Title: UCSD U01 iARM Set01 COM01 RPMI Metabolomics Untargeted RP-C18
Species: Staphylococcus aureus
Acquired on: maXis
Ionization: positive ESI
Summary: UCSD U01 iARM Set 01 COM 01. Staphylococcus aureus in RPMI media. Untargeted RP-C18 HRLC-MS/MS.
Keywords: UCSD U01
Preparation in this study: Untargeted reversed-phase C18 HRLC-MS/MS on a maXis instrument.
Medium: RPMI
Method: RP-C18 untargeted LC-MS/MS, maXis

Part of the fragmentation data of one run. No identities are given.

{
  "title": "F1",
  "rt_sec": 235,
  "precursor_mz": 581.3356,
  "masses": [70.074, 110.079, 116.077, 120.088, 183.159, 185.173, 211.152, 226.128, 229.164, 230.121, 244.139, 245.124, 251.160, 326.219],
  "heights": [24.5, 16.1, 25.8, 15.9, 36.0, 12.3, 29.7, 14.4, 100.0, 19.2, 13.6, 20.7, 13.7, 13.0]
}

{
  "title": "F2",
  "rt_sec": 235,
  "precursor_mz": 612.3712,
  "masses": [120.089, 171.158, 199.116, 199.153, 217.142, 227.112, 229.128, 245.134, 342.192, 344.193, 455.277, 472.305, 583.338, 584.341],
  "heights": [24.2, 85.6, 45.2, 100.0, 20.6, 54.0, 24.8, 33.4, 47.9, 77.6, 49.2, 21.9, 72.9, 25.3]
}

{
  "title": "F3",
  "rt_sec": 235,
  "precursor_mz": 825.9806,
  "masses": [199.116, 227.112, 230.122, 296.207, 331.172, 344.192, 345.196, 455.277, 583.338, 584.341, 626.367, 707.425, 725.437, 726.440],
  "heights": [14.5, 31.5, 29.3, 22.1, 17.8, 100.0, 18.0, 14.6, 48.0, 16.0, 18.1, 18.3, 40.7, 17.6]
}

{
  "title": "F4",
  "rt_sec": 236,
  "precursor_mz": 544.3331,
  "masses": [70.074, 110.079, 116.079, 127.095, 155.090, 183.159, 211.153, 223.161, 229.164, 245.138, 251.158, 348.213, 392.243, 461.298],
  "heights": [48.7, 56.5, 70.1, 100.0, 97.9, 64.5, 38.9, 33.3, 81.6, 38.7, 32.5, 42.9, 31.2, 31.2]
}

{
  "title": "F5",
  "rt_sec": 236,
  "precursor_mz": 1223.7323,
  "masses": [342.192, 344.191, 455.277, 472.252, 583.338, 584.342, 752.489, 880.550, 881.552, 926.520, 927.523, 928.525, 1025.592, 1223.731],
  "heights": [11.5, 14.8, 14.6, 11.8, 47.9, 15.9, 18.6, 60.1, 24.1, 96.4, 48.0, 16.0, 10.8, 100.0]
}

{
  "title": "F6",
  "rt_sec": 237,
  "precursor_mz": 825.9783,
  "masses": [199.116, 227.111, 230.123, 296.207, 331.172, 344.192, 345.195, 455.277, 583.338, 584.342, 626.367, 707.426, 725.437, 726.440],
  "heights": [18.1, 37.5, 31.0, 25.9, 21.0, 100.0, 19.8, 17.9, 54.9, 19.0, 18.5, 18.9, 39.1, 17.4]
}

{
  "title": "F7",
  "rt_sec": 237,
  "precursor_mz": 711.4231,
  "masses": [199.117, 227.112, 229.127, 247.138, 298.186, 342.192, 344.192, 345.195, 397.257, 455.278, 496.326, 497.330, 583.338, 584.342],
  "heights": [33.2, 49.2, 18.2, 10.2, 26.8, 14.9, 100.0, 20.9, 35.4, 20.1, 33.7, 12.0, 36.8, 13.8]
}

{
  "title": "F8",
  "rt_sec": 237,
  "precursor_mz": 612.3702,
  "masses": [70.074, 120.089, 171.158, 183.158, 199.117, 199.152, 227.111, 229.163, 245.126, 342.192, 344.192, 455.280, 583.339, 584.339],
  "heights": [33.1, 39.9, 81.7, 25.4, 42.1, 100.0, 55.1, 49.6, 68.0, 42.8, 75.0, 41.4, 65.8, 27.5]
}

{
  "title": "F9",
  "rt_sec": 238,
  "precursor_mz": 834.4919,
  "masses": [227.112, 229.164, 230.123, 244.139, 245.125, 296.207, 331.173, 344.192, 345.195, 455.278, 583.338, 626.365, 707.425, 725.435],
  "heights": [41.3, 28.2, 35.0, 33.0, 41.3, 20.4, 19.3, 100.0, 21.7, 16.7, 51.9, 16.2, 15.8, 35.3]
}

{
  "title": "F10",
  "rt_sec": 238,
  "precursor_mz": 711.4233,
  "masses": [70.074, 199.116, 227.112, 229.127, 247.138, 298.186, 342.191, 344.192, 345.196, 397.256, 455.277, 496.327, 583.339, 584.340],
  "heights": [10.9, 40.6, 49.0, 21.6, 11.4, 30.1, 16.0, 100.0, 18.8, 36.6, 19.3, 34.6, 35.3, 15.0]
}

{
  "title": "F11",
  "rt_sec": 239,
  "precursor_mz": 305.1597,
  "masses": [130.073, 132.052, 146.068, 157.085, 158.069, 172.120, 173.080, 174.063, 175.094, 186.137, 198.135, 202.057, 219.086, 243.160],
  "heights": [77.0, 90.9, 11.1, 42.0, 100.0, 11.7, 17.7, 25.2, 21.0, 8.8, 9.6, 11.2, 51.5, 14.6]
}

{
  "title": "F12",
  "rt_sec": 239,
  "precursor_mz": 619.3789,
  "masses": [70.073, 227.112, 229.163, 245.134, 344.191, 393.981, 413.988, 415.985, 456.000, 476.005, 478.001, 540.020, 558.030, 583.339],
  "heights": [11.3, 16.4, 14.7, 11.5, 11.6, 16.0, 12.2, 12.1, 14.7, 22.4, 35.1, 100.0, 37.8, 24.2]
}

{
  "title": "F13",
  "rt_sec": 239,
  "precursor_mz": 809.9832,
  "masses": [70.073, 183.158, 186.133, 200.147, 211.153, 229.163, 244.140, 263.149, 264.150, 344.192, 360.203, 361.205, 638.366, 700.911],
  "heights": [5.3, 6.9, 10.1, 7.5, 6.4, 13.0, 5.5, 38.1, 6.4, 6.7, 100.0, 23.4, 8.1, 5.9]
}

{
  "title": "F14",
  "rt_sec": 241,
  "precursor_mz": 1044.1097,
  "masses": [245.123, 246.126, 342.191, 355.172, 373.182, 455.277, 472.305, 583.338, 584.341, 638.367, 827.449, 828.452, 865.499, 1032.633],
  "heights": [100.0, 11.3, 7.9, 7.6, 7.6, 10.8, 5.6, 37.0, 12.1, 6.6, 43.0, 18.9, 6.6, 9.2]
}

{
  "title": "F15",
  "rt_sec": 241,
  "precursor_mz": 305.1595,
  "masses": [130.073, 132.052, 133.055, 146.069, 157.084, 158.069, 172.121, 173.078, 174.064, 175.093, 201.079, 202.061, 219.084, 243.154],
  "heights": [53.7, 100.0, 6.9, 14.2, 42.5, 83.1, 8.9, 9.1, 12.0, 12.2, 6.1, 6.2, 32.6, 6.2]
}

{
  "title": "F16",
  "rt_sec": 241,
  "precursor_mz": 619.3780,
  "masses": [185.173, 213.169, 227.112, 342.191, 344.191, 393.981, 413.986, 415.984, 456.001, 476.004, 478.003, 540.019, 558.031, 583.339],
  "heights": [18.0, 25.9, 17.2, 14.5, 28.5, 18.3, 13.2, 13.2, 18.6, 21.3, 41.3, 100.0, 36.2, 25.1]
}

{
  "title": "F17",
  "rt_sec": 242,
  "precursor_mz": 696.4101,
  "masses": [70.073, 120.088, 200.148, 228.144, 229.163, 245.123, 246.126, 308.208, 342.192, 455.278, 472.305, 583.338, 584.341, 638.366],
  "heights": [10.3, 9.9, 41.7, 12.5, 12.4, 100.0, 11.7, 9.4, 23.1, 19.1, 9.9, 31.2, 11.0, 16.6]
}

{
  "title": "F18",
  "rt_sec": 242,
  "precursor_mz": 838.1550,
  "masses": [226.127, 245.122, 246.125, 340.173, 342.192, 453.257, 455.277, 472.304, 583.338, 584.342, 638.366, 653.377, 827.449, 828.453],
  "heights": [7.7, 100.0, 12.3, 13.2, 12.7, 14.0, 14.3, 7.4, 37.4, 12.4, 11.6, 19.4, 16.5, 7.4]
}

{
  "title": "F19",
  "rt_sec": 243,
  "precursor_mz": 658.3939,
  "masses": [70.074, 120.089, 183.157, 197.137, 211.153, 217.143, 227.111, 229.166, 245.123, 296.207, 342.191, 344.194, 455.279, 583.337],
  "heights": [16.9, 19.7, 15.3, 15.4, 14.4, 15.1, 14.6, 22.2, 100.0, 13.5, 26.4, 19.0, 26.6, 30.9]
}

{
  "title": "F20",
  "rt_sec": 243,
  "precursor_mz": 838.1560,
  "masses": [226.127, 229.164, 245.123, 246.126, 340.172, 342.191, 453.258, 455.277, 583.338, 584.342, 638.365, 653.377, 827.448, 828.451],
  "heights": [7.9, 6.8, 100.0, 10.9, 13.7, 12.7, 13.9, 17.5, 34.1, 11.7, 11.2, 14.9, 14.9, 7.0]
}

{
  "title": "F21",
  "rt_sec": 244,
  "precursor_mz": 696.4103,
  "masses": [70.074, 200.148, 217.143, 228.143, 229.163, 245.122, 246.127, 342.192, 427.285, 455.277, 583.338, 584.342, 620.357, 638.365],
  "heights": [11.5, 44.9, 11.0, 13.3, 16.6, 100.0, 13.9, 22.4, 10.6, 22.1, 33.9, 13.6, 10.5, 21.4]
}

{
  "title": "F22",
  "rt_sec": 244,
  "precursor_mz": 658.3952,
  "masses": [70.073, 86.105, 120.088, 197.139, 211.153, 217.143, 229.163, 245.124, 246.127, 342.193, 344.193, 455.277, 472.305, 583.339],
  "heights": [20.9, 12.9, 21.2, 14.3, 16.4, 19.3, 22.7, 100.0, 12.5, 35.3, 12.6, 24.8, 11.5, 30.7]
}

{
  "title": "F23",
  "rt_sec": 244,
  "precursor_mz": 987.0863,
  "masses": [229.163, 245.123, 246.125, 342.193, 344.193, 355.172, 373.182, 455.277, 472.307, 583.339, 584.341, 751.452, 827.450, 828.452],
  "heights": [7.0, 100.0, 10.1, 10.1, 7.2, 6.9, 5.8, 11.8, 6.0, 37.8, 11.7, 8.3, 24.3, 11.2]
}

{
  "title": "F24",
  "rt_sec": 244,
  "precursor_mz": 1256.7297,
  "masses": [245.123, 355.172, 373.184, 453.258, 455.277, 583.339, 584.341, 653.377, 654.379, 827.449, 828.450, 829.456, 926.520, 1032.632],
  "heights": [85.0, 8.7, 11.7, 12.0, 15.4, 57.3, 19.4, 40.4, 14.6, 100.0, 42.1, 13.7, 12.4, 15.4]
}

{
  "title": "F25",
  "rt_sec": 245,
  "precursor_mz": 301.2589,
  "masses": [84.089, 85.093, 129.110, 130.095, 132.052, 147.121, 245.155],
  "heights": [100.0, 9.7, 26.0, 72.8, 4.4, 17.4, 4.8]
}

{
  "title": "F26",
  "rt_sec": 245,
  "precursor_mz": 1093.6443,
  "masses": [227.112, 344.192, 345.195, 454.242, 455.276, 472.253, 583.338, 584.342, 638.366, 865.499, 926.520, 927.523, 928.526, 1032.633],
  "heights": [18.6, 100.0, 16.8, 5.8, 7.0, 9.6, 29.1, 9.3, 6.7, 7.2, 48.3, 22.6, 7.0, 8.9]
}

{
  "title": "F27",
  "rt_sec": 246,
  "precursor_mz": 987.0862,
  "masses": [229.164, 245.122, 246.126, 342.192, 344.193, 355.171, 373.184, 455.278, 472.305, 583.338, 584.341, 751.451, 827.449, 828.452],
  "heights": [9.1, 100.0, 11.6, 10.2, 9.2, 6.9, 6.2, 11.5, 6.7, 38.1, 12.0, 7.2, 23.6, 9.5]
}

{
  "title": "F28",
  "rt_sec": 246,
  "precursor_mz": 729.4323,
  "masses": [199.116, 200.148, 217.144, 227.112, 228.143, 229.126, 245.133, 342.192, 344.192, 345.196, 455.277, 583.337, 584.340, 638.364],
  "heights": [30.5, 96.5, 20.0, 50.8, 27.6, 24.6, 21.9, 40.7, 100.0, 19.7, 38.5, 70.4, 26.9, 43.0]
}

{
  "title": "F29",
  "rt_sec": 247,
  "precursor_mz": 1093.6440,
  "masses": [199.116, 227.111, 344.192, 345.195, 455.277, 472.253, 583.338, 584.341, 638.366, 865.498, 926.519, 927.522, 928.524, 1032.633],
  "heights": [6.7, 19.9, 100.0, 17.3, 8.1, 8.6, 30.5, 9.7, 7.7, 7.2, 44.7, 21.3, 6.8, 9.7]
}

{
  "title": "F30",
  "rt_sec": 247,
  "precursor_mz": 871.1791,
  "masses": [199.116, 226.127, 227.112, 340.172, 342.192, 344.192, 345.195, 453.258, 455.276, 583.337, 584.342, 638.365, 653.378, 654.381],
  "heights": [15.8, 11.4, 30.9, 21.6, 15.1, 100.0, 19.1, 23.0, 18.6, 48.4, 16.5, 15.7, 29.8, 11.5]
}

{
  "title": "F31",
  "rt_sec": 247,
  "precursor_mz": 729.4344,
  "masses": [199.116, 200.148, 227.111, 228.144, 229.127, 229.163, 245.135, 342.192, 344.192, 345.196, 455.276, 583.338, 584.341, 638.365],
  "heights": [33.1, 91.9, 51.7, 24.5, 27.2, 20.7, 23.1, 33.0, 100.0, 21.4, 34.1, 80.2, 25.8, 34.9]
}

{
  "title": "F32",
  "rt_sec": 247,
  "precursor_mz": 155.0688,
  "masses": [128.058, 129.053, 130.056, 146.068, 155.068],
  "heights": [30.2, 19.5, 3.7, 2.8, 100.0]
}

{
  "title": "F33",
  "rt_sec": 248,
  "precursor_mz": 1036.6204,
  "masses": [199.116, 227.111, 229.127, 342.192, 344.192, 345.195, 455.278, 472.252, 583.338, 584.340, 751.453, 926.520, 927.523, 928.525],
  "heights": [6.5, 19.9, 6.3, 7.5, 100.0, 15.2, 8.3, 8.8, 27.9, 9.2, 6.5, 30.2, 15.1, 5.3]
}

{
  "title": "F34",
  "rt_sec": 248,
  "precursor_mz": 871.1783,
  "masses": [199.116, 226.128, 227.111, 229.127, 340.172, 342.191, 344.192, 345.195, 453.257, 455.276, 583.338, 584.340, 638.366, 653.377],
  "heights": [15.0, 11.8, 32.7, 11.9, 18.2, 17.0, 100.0, 18.4, 21.7, 18.4, 47.7, 17.2, 17.7, 28.7]
}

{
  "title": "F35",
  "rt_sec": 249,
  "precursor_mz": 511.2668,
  "masses": [130.073, 227.126, 228.129, 229.163, 255.122, 256.125, 283.117, 284.121],
  "heights": [12.0, 100.0, 15.4, 9.3, 82.1, 17.2, 19.7, 4.8]
}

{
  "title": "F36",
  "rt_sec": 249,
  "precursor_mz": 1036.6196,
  "masses": [199.116, 227.111, 229.127, 342.192, 344.192, 345.195, 454.243, 455.278, 472.254, 583.338, 584.342, 751.453, 926.519, 927.521],
  "heights": [5.6, 19.9, 5.6, 6.8, 100.0, 17.6, 5.3, 7.8, 6.4, 28.2, 8.6, 7.1, 28.1, 13.7]
}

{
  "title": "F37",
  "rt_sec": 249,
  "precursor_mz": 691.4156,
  "masses": [70.074, 120.089, 183.159, 199.116, 211.152, 227.113, 229.164, 245.131, 342.193, 344.191, 427.277, 455.277, 583.336, 584.339],
  "heights": [40.4, 34.9, 33.3, 42.7, 47.3, 45.2, 77.5, 61.3, 63.1, 100.0, 37.6, 74.9, 98.5, 34.8]
}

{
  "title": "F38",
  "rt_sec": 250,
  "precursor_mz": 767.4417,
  "masses": [169.142, 227.112, 310.149, 342.191, 344.192, 381.224, 409.219, 455.277, 480.293, 508.289, 509.293, 583.337, 584.340, 607.359],
  "heights": [39.3, 34.2, 40.6, 21.2, 82.6, 54.5, 100.0, 29.9, 22.8, 78.4, 22.5, 76.8, 21.9, 21.2]
}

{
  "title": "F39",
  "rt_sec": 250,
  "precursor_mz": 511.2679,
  "masses": [70.073, 110.079, 130.072, 227.127, 228.130, 229.162, 245.125, 255.123, 256.126, 283.117],
  "heights": [8.2, 4.7, 12.9, 100.0, 18.6, 13.0, 4.2, 81.2, 18.7, 17.6]
}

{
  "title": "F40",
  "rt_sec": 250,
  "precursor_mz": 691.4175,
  "masses": [70.073, 120.088, 183.158, 211.153, 227.111, 229.164, 244.138, 245.127, 250.128, 326.217, 342.191, 344.191, 583.336, 584.345],
  "heights": [39.2, 45.9, 49.9, 58.6, 39.9, 71.1, 43.1, 64.6, 50.8, 42.5, 56.1, 100.0, 75.8, 34.5]
}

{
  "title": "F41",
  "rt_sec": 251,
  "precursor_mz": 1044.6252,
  "masses": [227.111, 229.163, 245.122, 342.191, 344.191, 345.195, 455.276, 472.251, 583.338, 584.340, 827.447, 828.450, 926.517, 927.520],
  "heights": [15.2, 7.3, 50.7, 8.1, 100.0, 17.7, 11.1, 10.1, 42.8, 12.3, 17.2, 7.6, 29.4, 16.2]
}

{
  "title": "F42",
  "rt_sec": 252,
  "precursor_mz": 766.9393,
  "masses": [169.141, 227.111, 310.150, 342.191, 344.192, 381.224, 409.218, 410.222, 455.276, 480.293, 508.289, 509.292, 583.337, 584.340],
  "heights": [44.6, 36.9, 44.5, 30.0, 96.2, 62.3, 100.0, 23.7, 31.4, 26.4, 82.4, 26.8, 80.3, 25.9]
}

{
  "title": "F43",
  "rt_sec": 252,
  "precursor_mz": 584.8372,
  "masses": [70.073, 116.078, 183.156, 211.152, 217.142, 229.164, 230.123, 231.131, 245.135, 259.127, 303.217, 331.213, 337.233, 360.205],
  "heights": [18.0, 14.2, 31.3, 30.8, 22.6, 27.9, 100.0, 33.8, 21.1, 19.3, 43.9, 38.5, 15.1, 13.4]
}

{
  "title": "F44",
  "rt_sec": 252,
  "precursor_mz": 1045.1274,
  "masses": [227.112, 229.162, 245.122, 342.192, 344.192, 345.194, 455.276, 472.250, 583.338, 584.339, 638.364, 827.449, 926.518, 927.523],
  "heights": [19.5, 10.3, 56.0, 13.3, 100.0, 17.5, 14.2, 8.2, 47.0, 16.2, 7.8, 20.0, 34.0, 16.0]
}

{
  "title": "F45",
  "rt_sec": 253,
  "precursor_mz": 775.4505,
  "masses": [169.141, 211.152, 227.112, 229.163, 245.122, 296.111, 310.149, 324.107, 342.189, 344.191, 381.221, 409.219, 508.288, 583.336],
  "heights": [45.5, 28.6, 31.4, 100.0, 70.9, 40.4, 28.9, 65.6, 26.7, 70.8, 34.3, 82.7, 59.0, 55.0]
}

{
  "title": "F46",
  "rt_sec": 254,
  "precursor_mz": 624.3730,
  "masses": [478.000, 540.018, 622.043],
  "heights": [4.2, 10.6, 100.0]
}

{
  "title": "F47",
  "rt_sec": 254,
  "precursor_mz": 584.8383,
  "masses": [70.073, 116.078, 183.157, 211.153, 217.142, 229.163, 230.121, 231.132, 245.137, 259.129, 260.133, 303.220, 326.218, 331.214],
  "heights": [40.2, 16.8, 90.9, 68.9, 20.6, 47.7, 28.4, 100.0, 16.8, 79.1, 17.2, 26.0, 22.3, 23.6]
}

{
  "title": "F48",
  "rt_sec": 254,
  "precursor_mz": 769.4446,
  "masses": [183.158, 211.154, 227.112, 229.162, 245.123, 310.149, 342.192, 344.192, 381.224, 409.218, 455.279, 508.289, 583.337, 584.342],
  "heights": [21.2, 26.3, 30.9, 45.5, 100.0, 26.2, 20.2, 63.2, 22.8, 55.9, 32.7, 30.3, 63.2, 31.2]
}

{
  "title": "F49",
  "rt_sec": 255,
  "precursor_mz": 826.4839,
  "masses": [140.151, 211.189, 217.143, 227.112, 229.164, 239.184, 245.134, 336.239, 344.192, 345.195, 483.309, 588.315, 589.317, 826.488],
  "heights": [11.0, 21.0, 12.1, 22.2, 14.4, 55.9, 13.9, 18.7, 100.0, 18.3, 31.0, 49.0, 19.0, 22.0]
}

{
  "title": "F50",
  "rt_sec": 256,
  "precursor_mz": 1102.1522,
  "masses": [227.111, 229.162, 245.124, 344.191, 345.195, 455.276, 472.253, 583.337, 584.341, 638.362, 926.518, 927.520, 1032.640, 1083.567],
  "heights": [16.6, 11.7, 10.8, 100.0, 16.6, 7.8, 8.3, 29.8, 12.1, 7.3, 30.3, 16.2, 7.3, 6.8]
}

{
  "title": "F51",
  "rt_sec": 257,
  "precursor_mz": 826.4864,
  "masses": [199.116, 211.189, 217.143, 227.111, 229.163, 239.184, 245.133, 336.238, 344.191, 345.194, 483.309, 588.315, 589.320, 826.491],
  "heights": [10.3, 13.9, 16.5, 26.7, 23.7, 52.9, 12.6, 13.6, 100.0, 17.1, 18.9, 34.1, 13.6, 17.1]
}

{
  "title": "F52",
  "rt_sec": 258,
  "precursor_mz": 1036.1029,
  "masses": [227.111, 229.164, 245.122, 342.192, 344.191, 409.254, 455.274, 583.339, 584.341, 638.363, 827.453, 828.447, 926.521, 1032.629],
  "heights": [11.9, 19.1, 100.0, 14.0, 41.8, 13.7, 11.4, 48.2, 16.0, 21.7, 32.9, 15.7, 11.3, 19.2]
}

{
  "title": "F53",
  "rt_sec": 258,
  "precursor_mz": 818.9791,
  "masses": [199.115, 227.111, 229.125, 229.163, 245.123, 310.221, 342.191, 344.192, 345.194, 455.274, 583.336, 584.344, 611.370, 710.438],
  "heights": [22.3, 43.4, 15.6, 21.1, 14.1, 12.0, 12.3, 100.0, 20.0, 15.0, 30.0, 13.0, 16.3, 26.1]
}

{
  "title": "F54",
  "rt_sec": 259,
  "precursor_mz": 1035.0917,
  "masses": [229.163, 245.122, 246.125, 342.192, 344.193, 355.171, 455.277, 583.335, 584.336, 638.367, 827.447, 828.451, 926.515, 1032.630],
  "heights": [16.4, 100.0, 8.5, 9.0, 40.9, 8.4, 9.3, 44.9, 15.6, 17.9, 28.2, 14.1, 11.9, 12.1]
}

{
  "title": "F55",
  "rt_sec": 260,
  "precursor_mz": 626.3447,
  "masses": [183.157, 211.151, 229.164, 273.143, 283.141, 301.140, 326.218, 398.195, 541.019, 623.045, 624.046],
  "heights": [14.3, 9.3, 20.2, 19.0, 5.3, 11.6, 4.8, 5.3, 11.7, 100.0, 27.4]
}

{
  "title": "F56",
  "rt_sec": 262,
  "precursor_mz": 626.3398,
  "masses": [70.073, 183.156, 229.163, 273.143, 282.155, 541.020, 622.043, 623.045, 624.048],
  "heights": [4.8, 5.2, 21.9, 7.4, 4.8, 8.8, 6.0, 100.0, 23.4]
}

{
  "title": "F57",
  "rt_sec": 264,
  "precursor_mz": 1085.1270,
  "masses": [227.110, 308.204, 344.192, 345.193, 455.278, 537.317, 583.337, 584.341, 638.363, 848.467, 926.516, 927.523, 1032.630, 1083.566],
  "heights": [15.1, 7.7, 100.0, 16.6, 8.7, 8.3, 38.0, 12.6, 16.9, 11.2, 32.2, 17.4, 19.0, 21.7]
}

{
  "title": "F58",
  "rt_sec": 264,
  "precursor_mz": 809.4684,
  "masses": [70.073, 183.157, 211.152, 229.163, 244.138, 245.134, 324.219, 352.212, 440.260, 548.334, 549.338, 662.407, 791.458, 792.462],
  "heights": [15.5, 11.8, 12.3, 54.4, 100.0, 19.3, 19.9, 21.9, 12.5, 47.3, 22.7, 13.7, 55.8, 35.9]
}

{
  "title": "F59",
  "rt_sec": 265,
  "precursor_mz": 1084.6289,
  "masses": [227.110, 229.165, 245.125, 344.191, 345.193, 365.227, 455.275, 583.337, 584.335, 638.366, 848.473, 926.518, 927.522, 1032.625],
  "heights": [17.8, 10.1, 8.2, 100.0, 17.8, 7.7, 7.3, 29.0, 13.1, 11.7, 7.5, 26.1, 16.2, 11.0]
}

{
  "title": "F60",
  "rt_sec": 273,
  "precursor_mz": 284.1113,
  "masses": [140.058, 167.068, 168.071, 185.079, 186.081, 195.062, 213.074, 238.105, 239.107],
  "heights": [9.3, 70.8, 4.5, 100.0, 9.9, 4.1, 23.3, 24.2, 4.2]
}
